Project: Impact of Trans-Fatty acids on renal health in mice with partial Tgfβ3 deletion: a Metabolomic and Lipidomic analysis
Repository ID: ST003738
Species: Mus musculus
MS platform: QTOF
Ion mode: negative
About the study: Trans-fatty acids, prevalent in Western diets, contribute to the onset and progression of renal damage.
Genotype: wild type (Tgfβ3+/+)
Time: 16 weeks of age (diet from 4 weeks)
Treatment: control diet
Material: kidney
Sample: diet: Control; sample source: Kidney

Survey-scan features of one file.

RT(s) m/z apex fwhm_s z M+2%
962 924.588 1.3e3 88 - -
963 980.129 1.5e3 191 - -
963 152.979 1.0e3 31 - -
964 990.564 1.7e3 37 - -
964 890.119 9.9e2 29 - -
965 967.104 2.2e3 133 - -
965 969.101 1.4e3 142 - -
965 820.398 1.0e3 11 - -
966 718.538 2.1e3 15 1 -
966 893.086 1.2e3 166 - -
966 830.427 1.0e3 7 - -
967 887.608 2.3e3 8 - -
967 913.579 1.4e3 21 - -
967 819.592 1.2e3 40 - -
967 170.910 1.1e3 61 - -
968 817.660 2.2e3 12 - -
968 198.966 9.6e2 25 - -
969 890.593 1.3e3 26 - -
970 818.588 2.0e3 39 - -
972 1028.057 2.2e3 14 2 -
972 853.642 2.0e3 29 - -
972 131.951 9.5e2 21 - -
973 727.475 3.0e3 15 - -
973 739.495 1.8e3 15 - -
973 777.473 1.3e3 15 - -
975 818.532 1.1e3 12 - -
975 218.884 9.9e2 28 - -
976 813.550 2.5e3 42 - -
976 758.419 2.1e3 14 1 47
976 768.447 1.9e3 15 1 -
976 728.477 1.6e3 13 - -
976 874.139 9.5e2 63 - -
977 889.579 1.2e3 28 - -
977 725.479 1.1e3 9 - -
977 99.945 1.1e3 10 - -
977 755.480 1.0e3 10 - -
979 1152.760 1.4e3 10 1 -
979 152.979 9.6e2 8 - -
979 784.429 9.4e2 8 - -
980 977.522 1.3e3 43 1 -
980 947.175 1.0e3 115 - -
981 226.998 1.1e3 114 - -
981 842.670 9.7e2 13 - -
982 871.613 1.6e3 25 1 -
982 826.640 1.1e3 10 - -
986 920.472 1.9e3 19 - -
986 860.539 1.2e3 5 1 -
986 818.067 1.2e3 342 - -
986 954.104 1.1e3 324 - -
987 221.975 1.1e3 9 - -
987 518.037 1.0e3 13 - -
988 910.517 1.5e3 18 1 -
989 781.559 2.7e3 18 1 -
989 919.468 1.5e3 16 - -
989 921.476 1.1e3 16 - -
990 874.580 1.4e3 11 - -
990 307.969 1.0e3 122 - -
990 281.985 1.0e3 27 - -
990 170.870 9.9e2 31 - -
991 846.667 2.2e3 12 1 -
991 848.540 9.9e2 13 - -
991 376.950 9.8e2 18 - -
992 906.610 1.2e3 9 - -
993 905.618 1.8e3 17 - -
993 824.545 1.5e3 42 1 -
993 967.549 9.9e2 18 - -
994 852.655 1.2e3 12 - -
995 966.099 3.1e3 125 - -
995 895.467 2.2e3 16 - -
995 858.597 2.1e3 47 1 -
995 952.108 1.2e3 389 - -
995 747.564 9.9e2 15 - -
996 904.616 2.9e3 16 - -
996 968.101 2.4e3 131 - -
996 886.522 1.9e3 17 - -
996 897.477 1.4e3 16 1 -
996 990.707 1.3e3 15 - -
996 695.546 1.1e3 30 - -
997 218.885 1.3e3 8 - -
997 964.462 1.1e3 14 - -
997 954.511 9.4e2 15 1 -
998 255.010 1.9e3 56 - -
999 819.535 3.0e3 16 1 -
999 896.473 2.8e3 15 - -
1000 874.596 2.8e3 19 1 30
1000 738.369 1.7e3 17 - -
1000 933.469 9.9e2 21 - -
1000 836.474 9.6e2 21 - -
1001 1037.156 1.9e3 192 - -
1002 729.474 1.7e3 16 - -
1003 748.398 2.2e3 19 1 51
1003 202.930 1.0e3 51 - -
1004 740.367 1.3e3 16 - -
1004 798.647 9.5e2 14 - -
1005 844.648 2.3e3 14 1 -
1005 758.425 1.3e3 19 - -
1005 780.355 1.1e3 17 - -
1006 753.558 2.1e3 35 - -
1006 765.511 1.8e3 16 - -
1006 786.429 1.0e3 18 - -
1007 872.678 1.1e3 10 1 -
1008 728.555 1.4e3 31 - -
1008 751.495 1.3e3 13 - -
1008 970.099 1.1e3 117 - -
1009 794.462 2.6e3 13 1 -
1009 754.494 1.7e3 18 - -
1009 778.357 1.2e3 15 - -
1009 170.910 9.5e2 57 - -
1009 117.932 9.5e2 20 - -
1010 1032.719 2.7e3 12 1 -
1010 784.434 2.5e3 15 1 -
1010 688.588 1.5e3 13 1 -
1010 281.984 1.1e3 19 - -
1010 218.884 1.0e3 21 - -
1012 341.109 1.1e3 130 - -
1012 986.712 1.0e3 9 1 -
1013 876.677 1.9e3 11 1 -
1014 431.978 1.2e3 59 - -
1014 1017.727 1.1e3 12 - -
1014 841.617 9.4e2 51 - -
1015 777.558 2.3e3 47 - -
1015 518.037 9.8e2 67 - -
1019 1038.152 1.9e3 194 - -
1020 844.606 1.4e3 30 - -
1020 868.607 1.1e3 26 - -
1021 1026.127 1.9e3 177 1 -
1021 523.989 1.1e3 69 - -
1021 890.628 9.8e2 14 - -
1023 904.617 2.9e3 17 1 35
1023 533.021 2.7e3 348 - -
1023 771.572 9.8e2 23 - -
1024 430.008 1.4e3 220 - -
1024 426.891 1.0e3 105 - -
1024 451.969 9.5e2 49 - -
1026 770.569 2.1e3 29 - -
1026 166.866 1.7e3 119 - -
1026 330.953 1.4e3 19 - -
1026 835.617 1.3e3 37 - -
1026 282.010 1.0e3 79 - -
1026 974.567 9.9e2 9 1 -
1027 219.968 2.4e3 176 - -
1027 534.019 1.9e3 342 - -
1028 897.631 2.2e3 29 1 -
1028 99.945 1.2e3 39 - -
1028 296.992 1.2e3 93 - -
1028 123.878 1.1e3 44 - -
1029 900.593 2.7e3 41 - -
1029 1198.803 1.1e3 9 - -
1030 702.544 1.8e3 19 - -
1030 331.983 1.2e3 223 - -
1030 494.877 1.0e3 183 - -
1030 376.953 9.5e2 8 - -
1031 960.602 1.6e3 18 - -
1032 1036.155 2.3e3 198 - -
1032 129.936 1.0e3 19 - -
1033 849.669 2.9e3 30 1 -
1033 1039.151 1.3e3 203 - -
1033 741.509 1.2e3 12 - -
1033 968.578 1.0e3 40 - -
1034 187.941 1.1e3 32 - -
1034 1084.711 1.1e3 9 - -
1034 727.494 9.3e2 7 - -
1034 233.861 9.3e2 29 - -
1035 828.656 3.0e3 13 - -
1036 1023.177 1.4e3 202 - -
1037 729.490 2.3e3 16 1 -
1037 901.597 1.6e3 49 - -
1037 818.645 1.3e3 40 - -
1037 880.085 9.6e2 49 - -
1038 760.434 1.6e3 14 1 52
1038 770.462 1.5e3 13 - -
1039 685.561 1.4e3 20 1 -
1041 847.653 1.3e3 39 1 -
1041 1024.170 1.2e3 203 - -
1041 1001.587 1.0e3 25 - -
1043 923.647 2.5e3 35 - -
1043 991.634 9.6e2 24 - -
1043 225.006 9.4e2 10 - -
1044 777.562 2.2e3 19 - -
1044 329.959 1.1e3 54 - -
1045 817.642 2.3e3 38 - -
1045 357.027 1.1e3 47 - -
1046 924.648 1.9e3 31 - -
1046 671.030 9.6e2 53 - -
1048 854.671 2.0e3 14 - -
1048 1029.122 1.2e3 195 - -
1048 282.009 1.2e3 25 - -
1048 820.064 1.2e3 117 - -
1050 858.665 1.8e3 20 - -
1050 956.610 1.2e3 17 1 -
1050 218.884 1.1e3 38 - -
1051 166.994 1.1e3 52 - -
1052 672.026 1.1e3 112 - -
1053 429.048 1.3e3 61 - -
1053 654.559 9.6e2 9 - -
1053 953.108 9.5e2 114 - -
1054 753.476 1.7e3 10 1 -
1054 386.983 1.2e3 385 - -
1054 522.992 1.1e3 59 - -
1055 598.007 1.1e3 108 - -
